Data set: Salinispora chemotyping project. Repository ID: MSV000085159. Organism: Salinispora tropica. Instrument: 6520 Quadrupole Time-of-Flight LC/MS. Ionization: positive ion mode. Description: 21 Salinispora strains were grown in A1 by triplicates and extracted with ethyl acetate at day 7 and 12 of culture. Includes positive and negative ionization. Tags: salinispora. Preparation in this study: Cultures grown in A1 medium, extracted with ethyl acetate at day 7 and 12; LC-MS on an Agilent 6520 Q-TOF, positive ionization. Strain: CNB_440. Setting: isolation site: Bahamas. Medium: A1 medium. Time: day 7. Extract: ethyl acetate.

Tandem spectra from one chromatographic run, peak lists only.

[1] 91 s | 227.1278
114.151/39;151.073/1000;151.122/40;151.199/39;165.089/633;165.134/18;195.094/122

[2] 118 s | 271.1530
165.089/1000;165.147/18;166.093/154;195.099/608;195.216/36;195.249/12;195.852/20;196.105/76;271.153/42

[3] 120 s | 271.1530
149.024/107;163.079/24;164.165/28;164.919/19;165.057/28;165.088/1000;165.144/25;165.174/17;165.886/14;167.913/13;194.081/27;195.100/650

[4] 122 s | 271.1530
165.089/553;165.121/62;165.152/28;165.170/18;165.828/14;165.865/26;166.094/119;166.143/22;195.101/1000;196.100/113;196.145/23;224.069/218;224.087/103;228.122/39

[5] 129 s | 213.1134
105.069/526;107.082/176;109.031/71;115.075/171;122.069/552;122.119/44;125.026/491;129.071/256;136.088/280;139.038/535;139.071/39;143.034/1000;143.066/92;149.094/333;163.083/108;176.136/55;195.103/634

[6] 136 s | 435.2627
107.051/326;114.103/186;115.100/134;133.064/155;142.055/82;142.069/64;142.099/1000;142.148/46;147.078/42;153.109/16;157.063/56;160.878/20;161.061/100;175.074/78;176.078/15;194.167/75;276.151/48;358.207/33;358.239/16

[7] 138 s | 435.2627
107.047/218;108.052/47;111.080/115;114.103/436;114.122/105;114.154/38;119.085/94;142.098/1000;152.115/28;157.065/44;161.060/192;175.076/82;180.102/31;188.995/45;194.169/121;222.918/33;230.147/152;276.763/45;281.296/77;312.198/53;356.673/34;372.224/47

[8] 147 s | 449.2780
156.114/1000;156.169/24;213.124/32;225.178/25;231.141/27;268.153/19;276.159/105;276.201/16;294.171/128;294.228/12;344.220/20;344.245/11;358.252/26;386.236/79;386.710/22;397.221/11;414.247/37;432.249/68;446.530/27;447.029/18;447.237/15;449.276/461

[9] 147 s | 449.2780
114.091/180;127.967/22;128.120/92;128.140/15;156.114/1000;156.164/68;156.179/40;157.065/275;157.096/42;165.125/62;170.112/38;173.062/127;173.093/32;179.121/148;185.059/79;216.103/152;234.192/147;234.222/26;276.155/50;386.237/44;414.233/158;414.266/63

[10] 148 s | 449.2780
107.051/29;156.115/338;156.160/12;164.107/14;235.091/25;255.157/51;276.159/34;276.191/8;283.150/34;283.167/20;376.681/8;385.320/9;386.147/8;394.252/8;431.894/10;433.443/8;447.737/9;449.279/1000

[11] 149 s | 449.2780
105.073/84;107.049/193;107.089/14;128.121/137;154.086/86;156.113/1000;156.186/30;157.118/91;157.991/47;160.137/31;171.084/74;175.076/58;176.078/147;213.130/93;239.110/25;273.248/16;276.158/75;416.322/17

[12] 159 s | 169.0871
110.077/40;110.995/10;140.049/119;154.058/129;154.067/83;154.087/15;154.131/10;157.096/10;169.088/1000

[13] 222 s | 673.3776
177.082/43;190.038/32;207.101/118;207.125/21;283.155/404;283.208/25;283.323/12;283.832/31;284.144/25;329.190/40;357.389/9;359.205/332;359.328/22;359.363/12;359.986/10;360.203/54;360.673/9;391.891/9;594.299/27;597.326/13;670.854/9;673.379/1000

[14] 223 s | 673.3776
177.090/25;207.101/354;207.163/23;224.125/45;253.138/23;281.752/16;283.154/1000;283.224/14;283.724/22;283.882/17;283.946/18;284.002/15;284.157/45;305.167/11;359.209/368;359.365/11;360.204/53;542.142/13;638.037/18;669.431/12
